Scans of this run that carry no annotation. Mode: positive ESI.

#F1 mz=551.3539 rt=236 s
144.0619 [45]; 162.0754 [68]; 166.0878 [30]; 180.1028 [46]; 198.1142 [30]; 225.1375 [41]; 227.1517 [37]; 241.1727 [66]; 272.1523 [36]; 299.1761 [216]; 300.1830 [351]; 301.1903 [509]; 302.1943 [108]; 325.2524 [27]; 361.2571 [27]; 370.2768 [35]; 388.2856 [396]; 389.2876 [101]; 390.2964 [33]; 407.2527 [46]; 424.2699 [25]; 425.2704 [69]; 426.2753 [513]; 427.2776 [136]; 443.2815 [26]; 479.2788 [35]; 502.3160 [50]; 515.2961 [32]; 532.3271 [28]; 533.3120 [66]; 534.3286 [35]; 548.3347 [34]; 548.3937 [37]; 549.2516 [33]; 549.3420 [356]; 551.3571 [999]

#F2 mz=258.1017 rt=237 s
79.0536 [29]; 105.0328 [310]; 106.0369 [102]; 112.9896 [64]; 117.0902 [217]; 118.0964 [87]; 124.0452 [31]; 147.9825 [27]; 148.0487 [22]; 157.0509 [33]; 160.9879 [62]; 161.9924 [38]; 163.0747 [784]; 164.0785 [517]; 165.0800 [101]; 166.0567 [25]; 177.0675 [25]; 179.0014 [169]; 191.0573 [34]; 197.0117 [378]; 197.0827 [201]; 198.0148 [50]; 206.0876 [134]; 207.0546 [49]; 209.0679 [80]; 210.0737 [24]; 215.0216 [398]; 216.0243 [55]; 230.1137 [21]; 233.0315 [28]; 237.0442 [26]; 239.1301 [104]; 240.1308 [213]; 241.1337 [56]; 255.0523 [31]; 258.1016 [999]

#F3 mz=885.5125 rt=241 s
180.1004 [39]; 225.1384 [16]; 283.1449 [18]; 325.1559 [19]; 343.1167 [17]; 343.1654 [349]; 344.1689 [46]; 377.2053 [18]; 436.2257 [17]; 467.2450 [18]; 468.2510 [110]; 469.2522 [30]; 508.2387 [29]; 509.2531 [35]; 510.2593 [66]; 511.2635 [28]; 561.3031 [23]; 591.3307 [16]; 593.3257 [30]; 594.3395 [24]; 633.3262 [35]; 634.3354 [18]; 635.3441 [253]; 636.3448 [68]; 637.3475 [16]; 686.3934 [17]; 759.4240 [23]; 760.3574 [24]; 760.4267 [215]; 761.4281 [102]; 762.4343 [23]; 881.4772 [20]; 882.4764 [27]; 883.4016 [17]; 883.4974 [195]; 885.5123 [999]

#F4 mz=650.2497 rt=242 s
180.1001 [68]; 292.0960 [97]; 293.0989 [22]; 304.0969 [27]; 306.0723 [43]; 320.0899 [114]; 321.0966 [146]; 322.1032 [35]; 336.1232 [999]; 337.1186 [184]; 338.1074 [25]; 650.2495 [116]

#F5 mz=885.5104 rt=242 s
126.0893 [25]; 180.1016 [154]; 225.1339 [28]; 283.1386 [30]; 284.1483 [23]; 301.1566 [22]; 331.1656 [38]; 343.1646 [388]; 344.1664 [142]; 456.2489 [42]; 466.2331 [55]; 468.1921 [29]; 468.2518 [347]; 469.2443 [88]; 470.2644 [30]; 508.2435 [60]; 509.2517 [53]; 510.2592 [56]; 561.3117 [28]; 581.3325 [43]; 591.3140 [36]; 593.3320 [188]; 594.3328 [65]; 595.3510 [70]; 596.3463 [24]; 633.3281 [37]; 634.3362 [52]; 635.3419 [123]; 636.3466 [42]; 637.3477 [31]; 758.4130 [28]; 760.4277 [266]; 761.4334 [71]; 882.4940 [29]; 883.5032 [216]; 885.5125 [999]

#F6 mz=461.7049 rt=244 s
83.0838 [27]; 126.0924 [27]; 145.1036 [22]; 201.1318 [22]; 211.1306 [23]; 272.1754 [24]; 278.0826 [62]; 292.0970 [126]; 294.1094 [27]; 297.1278 [40]; 305.1812 [24]; 306.0740 [59]; 316.1487 [31]; 318.0787 [24]; 320.0915 [161]; 321.0977 [118]; 323.1098 [28]; 329.1551 [28]; 331.1700 [34]; 334.1060 [24]; 336.1223 [999]; 337.1257 [210]; 338.1376 [89]; 344.1784 [97]; 345.1782 [32]; 346.1884 [36]; 360.1989 [25]; 390.1735 [28]; 401.2747 [28]; 404.1947 [31]; 405.1997 [26]; 419.2097 [37]; 427.2787 [22]; 459.2737 [25]; 459.3108 [41]; 461.7007 [59]

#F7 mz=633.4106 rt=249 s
126.0947 [31]; 142.0518 [35]; 169.0989 [46]; 180.0647 [33]; 180.1012 [58]; 200.1081 [35]; 200.1268 [72]; 226.0705 [34]; 228.1225 [122]; 244.0847 [45]; 245.1524 [53]; 246.1376 [109]; 247.1319 [30]; 305.1857 [43]; 323.1840 [38]; 336.1123 [31]; 345.1858 [43]; 386.2175 [55]; 387.2101 [35]; 388.2858 [772]; 389.2845 [196]; 392.3185 [46]; 412.2808 [52]; 454.2913 [39]; 497.3779 [50]; 498.3629 [36]; 502.3230 [38]; 543.3851 [190]; 544.3876 [51]; 615.3181 [39]; 616.3922 [38]; 617.3864 [37]; 630.3721 [70]; 630.4400 [34]; 631.3738 [81]; 633.4131 [999]

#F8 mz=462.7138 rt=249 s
83.0847 [38]; 126.0895 [100]; 278.0784 [47]; 292.0963 [74]; 297.1228 [120]; 304.0945 [40]; 306.0764 [43]; 320.0905 [125]; 321.0981 [140]; 322.1026 [33]; 336.1229 [999]; 337.1269 [164]; 338.1270 [35]; 400.1761 [21]; 462.7137 [152]

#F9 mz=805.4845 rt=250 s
148.1112 [293]; 149.1151 [23]; 165.1368 [47]; 166.0855 [30]; 178.0905 [20]; 180.1014 [999]; 181.1047 [151]; 192.0994 [33]; 209.1269 [140]; 293.1862 [31]; 305.1510 [21]; 305.1845 [209]; 306.1865 [50]; 314.2659 [30]; 320.0876 [25]; 336.1248 [329]; 337.1259 [98]; 343.2006 [122]; 344.2296 [24]; 361.2045 [21]; 387.2154 [23]; 388.2221 [448]; 389.2237 [97]; 501.3074 [424]; 502.3082 [151]; 513.3079 [881]; 514.3105 [272]; 515.3090 [37]; 597.3649 [56]; 598.3649 [27]; 617.3384 [30]; 618.3358 [32]; 803.3943 [24]; 803.5367 [21]; 805.4922 [201]

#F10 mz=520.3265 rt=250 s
132.0641 [59]; 132.0901 [31]; 133.1000 [61]; 145.0993 [34]; 147.1164 [55]; 148.0790 [28]; 161.1330 [33]; 168.1003 [37]; 173.1304 [31]; 175.1073 [30]; 188.0686 [37]; 201.1651 [43]; 213.1638 [29]; 269.1881 [34]; 293.1821 [32]; 329.2434 [61]; 355.2560 [30]; 361.2530 [31]; 382.2018 [34]; 388.2867 [81]; 399.2331 [38]; 407.2603 [49]; 422.3420 [31]; 424.2810 [30]; 442.2941 [32]; 484.3070 [34]; 485.3745 [55]; 499.3120 [74]; 502.3174 [45]; 503.3142 [38]; 503.3866 [38]; 504.3284 [34]; 517.3478 [54]; 518.3093 [53]; 518.3681 [50]; 520.3276 [999]

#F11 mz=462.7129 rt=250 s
126.0904 [121]; 278.0801 [44]; 292.0970 [85]; 297.1214 [106]; 298.1284 [27]; 304.0970 [27]; 306.0747 [54]; 318.0756 [22]; 320.0923 [124]; 321.0989 [114]; 322.1005 [31]; 336.1227 [999]; 337.1260 [198]; 338.1269 [35]; 400.1709 [32]; 462.7133 [133]

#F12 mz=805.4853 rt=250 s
126.0882 [41]; 148.1133 [125]; 165.1377 [40]; 180.1004 [999]; 181.1042 [114]; 192.1029 [37]; 209.0984 [31]; 209.1288 [186]; 279.1432 [27]; 294.1878 [25]; 305.1849 [269]; 306.1938 [67]; 307.1801 [40]; 336.1233 [233]; 337.1278 [34]; 343.2000 [205]; 388.2222 [425]; 389.2244 [63]; 499.2939 [30]; 501.3078 [329]; 502.3103 [138]; 503.3264 [37]; 513.3082 [961]; 514.3085 [295]; 515.3140 [26]; 593.3156 [27]; 595.3531 [48]; 597.3707 [57]; 598.3582 [42]; 617.3348 [47]; 801.3837 [28]; 802.4585 [25]; 802.5012 [33]; 803.3352 [25]; 803.4242 [25]; 805.4877 [287]

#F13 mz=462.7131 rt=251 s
83.0849 [34]; 126.0903 [97]; 278.0801 [44]; 292.0956 [75]; 297.1228 [114]; 298.1273 [20]; 304.0970 [29]; 306.0767 [61]; 307.0815 [21]; 320.0920 [104]; 321.0974 [124]; 322.1029 [23]; 336.1230 [999]; 337.1260 [209]; 338.1303 [29]; 400.1725 [24]; 462.7146 [120]

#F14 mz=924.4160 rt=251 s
247.9317 [34]; 250.9103 [23]; 292.0956 [40]; 306.0757 [25]; 320.0919 [50]; 321.0974 [68]; 321.9308 [27]; 336.1227 [773]; 337.1260 [178]; 338.1295 [22]; 565.9658 [31]; 677.9754 [75]; 789.9866 [82]; 790.9964 [22]; 922.0108 [999]; 924.4184 [82]

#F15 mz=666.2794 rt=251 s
278.0804 [24]; 292.0956 [97]; 293.1011 [25]; 304.0962 [35]; 306.0735 [51]; 320.0924 [98]; 321.0982 [128]; 322.0983 [29]; 336.1231 [999]; 337.1248 [240]

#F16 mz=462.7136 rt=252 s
83.0835 [22]; 126.0901 [76]; 278.0800 [54]; 279.0857 [21]; 292.0976 [82]; 293.1008 [20]; 297.1223 [105]; 306.0769 [42]; 320.0924 [104]; 321.0992 [118]; 322.1005 [21]; 336.1228 [999]; 337.1261 [198]; 338.1278 [25]; 462.7145 [110]

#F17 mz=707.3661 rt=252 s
150.0916 [48]; 166.0838 [34]; 180.1015 [49]; 189.0958 [26]; 226.1436 [26]; 244.1005 [46]; 290.1035 [137]; 291.1043 [34]; 293.1927 [26]; 320.0955 [29]; 324.1463 [75]; 325.1534 [26]; 336.1203 [37]; 337.0997 [29]; 337.1245 [28]; 343.1679 [30]; 344.1710 [64]; 351.1689 [26]; 365.1340 [101]; 397.1753 [71]; 417.1980 [34]; 439.1869 [71]; 457.2064 [70]; 462.7172 [27]; 463.2148 [30]; 470.2730 [45]; 479.2469 [27]; 504.2489 [33]; 522.2518 [26]; 564.2670 [52]; 582.2803 [189]; 583.2900 [57]; 595.3486 [107]; 596.3502 [67]; 705.3593 [46]; 707.3647 [999]

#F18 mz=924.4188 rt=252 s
247.9298 [31]; 292.0960 [42]; 306.0745 [21]; 320.0924 [49]; 321.0995 [93]; 321.9313 [27]; 336.1227 [772]; 337.1260 [139]; 338.1264 [22]; 565.9630 [40]; 677.9761 [49]; 789.9910 [83]; 922.0107 [999]; 924.4204 [116]

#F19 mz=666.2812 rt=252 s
278.0828 [31]; 292.0960 [70]; 304.0940 [22]; 306.0742 [38]; 320.0890 [98]; 321.0974 [131]; 322.1053 [47]; 336.1224 [999]; 337.1256 [271]; 388.2776 [30]; 462.7165 [50]; 463.2162 [39]

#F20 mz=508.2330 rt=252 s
120.0841 [24]; 143.0924 [24]; 145.1021 [23]; 159.0787 [28]; 173.1184 [28]; 173.1366 [27]; 180.1011 [50]; 201.1626 [24]; 278.0811 [28]; 292.0963 [28]; 293.1789 [29]; 304.0919 [26]; 306.0801 [33]; 307.0854 [79]; 320.0962 [38]; 321.1026 [70]; 322.1062 [393]; 323.1068 [67]; 324.1070 [23]; 336.1227 [585]; 337.1306 [994]; 338.1352 [225]; 339.1368 [39]; 388.2818 [41]; 462.2355 [23]; 463.2503 [26]; 471.2339 [28]; 487.3519 [27]; 488.2105 [30]; 492.3591 [42]; 505.2380 [24]; 505.3234 [125]; 505.3540 [92]; 506.2170 [228]; 506.3508 [92]; 508.2314 [999]

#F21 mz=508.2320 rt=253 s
159.0977 [48]; 161.1300 [43]; 171.1186 [38]; 173.1269 [34]; 201.1633 [29]; 215.1397 [30]; 267.1440 [34]; 279.1443 [32]; 292.0970 [54]; 293.1940 [28]; 294.9172 [29]; 304.0955 [43]; 306.0727 [58]; 307.0829 [145]; 316.0978 [32]; 320.0894 [95]; 321.0973 [117]; 322.1081 [293]; 323.1107 [61]; 336.1238 [660]; 337.1305 [905]; 338.1326 [179]; 404.1872 [32]; 406.1936 [36]; 446.3338 [29]; 476.1703 [41]; 488.3202 [41]; 488.3760 [39]; 492.3504 [58]; 498.2961 [28]; 505.2538 [30]; 505.3348 [200]; 506.2150 [409]; 506.2852 [42]; 506.3475 [188]; 508.2336 [999]

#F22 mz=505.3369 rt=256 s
116.0728 [35]; 119.0850 [27]; 135.1177 [44]; 148.0706 [27]; 149.1358 [33]; 157.0814 [28]; 159.1241 [31]; 168.1021 [41]; 170.0916 [25]; 180.1038 [76]; 201.1623 [45]; 205.1190 [34]; 206.0830 [42]; 293.1847 [30]; 313.2522 [35]; 322.1068 [31]; 325.1223 [25]; 337.1318 [95]; 437.2993 [31]; 449.3060 [28]; 455.3187 [26]; 467.3338 [56]; 468.2682 [26]; 468.3255 [28]; 470.2946 [29]; 470.9076 [25]; 485.3379 [195]; 486.3282 [76]; 487.3363 [36]; 488.3321 [45]; 502.3310 [30]; 503.2000 [26]; 503.2318 [37]; 503.2880 [110]; 503.3448 [718]; 505.3341 [999]

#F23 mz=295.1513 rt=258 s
76.0374 [29]; 81.0688 [72]; 85.0644 [32]; 91.0555 [32]; 95.0531 [40]; 107.0844 [63]; 109.0641 [63]; 109.0870 [29]; 110.0582 [32]; 137.0957 [56]; 150.0269 [29]; 161.0939 [70]; 162.1281 [34]; 167.1020 [35]; 168.1035 [57]; 175.1112 [36]; 176.0347 [45]; 181.0980 [30]; 211.0949 [42]; 221.0494 [31]; 223.9520 [41]; 225.1098 [37]; 230.0838 [30]; 235.0828 [32]; 247.2027 [29]; 261.2162 [50]; 265.1146 [32]; 265.1626 [35]; 275.1240 [30]; 275.1970 [37]; 277.1689 [36]; 277.2155 [30]; 287.2100 [31]; 293.1704 [68]; 293.2037 [76]; 295.1506 [999]

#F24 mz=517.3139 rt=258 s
117.0676 [187]; 119.0847 [250]; 133.0978 [170]; 143.0856 [157]; 145.0993 [257]; 147.1005 [142]; 147.1177 [155]; 159.1178 [177]; 171.1188 [165]; 173.0941 [145]; 180.1004 [137]; 199.1456 [162]; 201.1637 [225]; 202.1691 [180]; 213.1603 [215]; 241.1931 [177]; 273.1664 [125]; 293.1924 [132]; 310.2784 [132]; 311.2286 [277]; 329.2455 [407]; 336.1161 [152]; 355.2599 [212]; 369.2373 [157]; 399.3314 [165]; 447.2911 [245]; 469.2959 [142]; 481.2995 [240]; 500.3057 [385]; 501.2946 [242]; 501.3308 [175]; 503.2912 [177]; 514.3607 [205]; 515.3093 [317]; 515.3526 [232]; 517.3110 [999]

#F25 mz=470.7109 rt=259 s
83.0850 [81]; 109.0985 [40]; 119.0836 [34]; 126.0900 [234]; 135.0804 [37]; 147.1183 [36]; 169.1021 [38]; 199.1467 [37]; 211.1447 [32]; 213.1653 [40]; 261.1097 [88]; 269.1320 [32]; 278.0785 [43]; 292.1001 [98]; 306.0781 [77]; 320.0914 [98]; 321.0959 [125]; 336.1220 [999]; 337.1258 [241]; 344.1711 [33]; 379.3011 [137]; 397.3083 [81]; 398.3148 [54]; 415.3183 [128]; 416.3193 [53]; 433.3294 [89]; 451.3450 [49]; 452.1931 [55]; 452.3433 [59]; 453.2950 [39]; 453.3341 [56]; 454.3637 [33]; 462.1962 [38]; 468.2972 [67]; 468.3761 [90]; 470.7043 [67]

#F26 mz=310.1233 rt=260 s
84.0435 [23]; 100.0202 [356]; 116.0149 [367]; 118.0109 [63]; 118.0312 [430]; 139.0526 [39]; 151.1153 [29]; 166.9556 [999]; 167.9598 [35]; 168.9531 [26]; 184.9653 [114]; 195.1186 [41]; 197.9996 [61]; 223.0212 [132]; 241.0261 [26]; 254.0592 [293]; 275.1989 [27]; 279.0762 [58]; 280.0778 [29]; 291.2044 [34]; 295.2243 [30]; 308.2152 [71]; 310.1246 [172]

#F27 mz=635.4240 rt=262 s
180.1009 [89]; 185.1346 [37]; 200.1314 [76]; 210.1109 [40]; 247.1466 [39]; 248.1657 [38]; 285.1628 [74]; 286.1609 [65]; 297.1249 [59]; 336.1306 [62]; 337.0999 [145]; 345.1498 [65]; 346.1469 [41]; 361.1760 [52]; 365.1367 [53]; 372.2936 [87]; 390.2974 [279]; 391.3000 [52]; 444.3183 [40]; 463.2085 [47]; 486.3252 [51]; 492.2039 [44]; 492.3319 [51]; 494.2282 [43]; 527.3831 [98]; 536.3611 [41]; 545.3914 [290]; 546.3972 [88]; 618.4150 [44]; 632.2790 [67]; 632.3712 [54]; 632.4424 [77]; 633.3065 [44]; 633.3842 [53]; 633.4522 [39]; 635.4262 [999]

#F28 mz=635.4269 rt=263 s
168.1008 [56]; 173.1314 [57]; 181.1043 [48]; 187.1483 [75]; 200.1282 [53]; 228.1240 [91]; 261.1174 [52]; 285.1591 [86]; 301.1512 [71]; 303.1699 [57]; 336.1211 [124]; 337.1056 [60]; 345.1482 [225]; 356.2509 [45]; 365.1361 [48]; 372.2862 [63]; 390.2997 [125]; 391.3035 [50]; 396.2327 [45]; 426.2995 [48]; 434.2108 [47]; 441.2649 [55]; 492.3301 [55]; 494.2231 [93]; 504.3459 [64]; 510.2347 [48]; 527.3842 [69]; 528.3708 [45]; 545.3975 [179]; 546.3922 [70]; 588.2787 [45]; 632.2729 [88]; 632.4548 [65]; 633.2787 [98]; 633.3821 [94]; 635.4280 [999]

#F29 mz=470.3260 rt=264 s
119.0837 [16]; 139.1076 [17]; 145.0985 [19]; 147.1159 [30]; 161.1324 [20]; 173.0961 [19]; 187.1443 [17]; 189.1611 [26]; 197.1350 [22]; 203.1764 [22]; 205.1581 [16]; 261.1090 [43]; 292.0995 [32]; 299.1375 [68]; 300.1427 [35]; 303.1452 [17]; 308.2591 [25]; 310.2124 [17]; 313.2563 [25]; 320.0958 [19]; 321.0959 [25]; 336.1214 [168]; 337.1235 [37]; 359.2450 [16]; 407.3239 [29]; 423.3078 [48]; 424.3189 [26]; 425.3357 [25]; 435.3300 [19]; 436.3266 [24]; 452.3157 [379]; 453.3229 [147]; 454.3282 [24]; 467.3382 [20]; 468.3184 [45]; 470.3275 [999]

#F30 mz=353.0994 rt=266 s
81.0686 [8]; 85.0653 [7]; 91.0528 [7]; 93.0652 [7]; 106.0589 [6]; 121.0982 [9]; 131.0843 [12]; 133.0672 [8]; 133.0994 [13]; 159.0820 [6]; 159.1174 [10]; 161.1324 [9]; 163.0367 [11]; 163.0554 [7]; 201.1706 [7]; 221.1599 [8]; 222.0926 [9]; 224.0722 [11]; 236.0792 [8]; 240.1122 [7]; 265.1501 [15]; 278.0801 [8]; 294.1119 [18]; 298.1881 [10]; 299.2025 [9]; 301.2195 [7]; 305.1450 [7]; 307.0833 [7]; 307.1990 [6]; 309.2548 [9]; 322.0735 [17]; 335.2236 [10]; 336.0856 [17]; 337.1038 [7]; 351.2153 [26]; 353.1003 [999]

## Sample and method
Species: Homo sapiens
Mass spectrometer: maXis
Material: feces
Project: Danone fermentation study
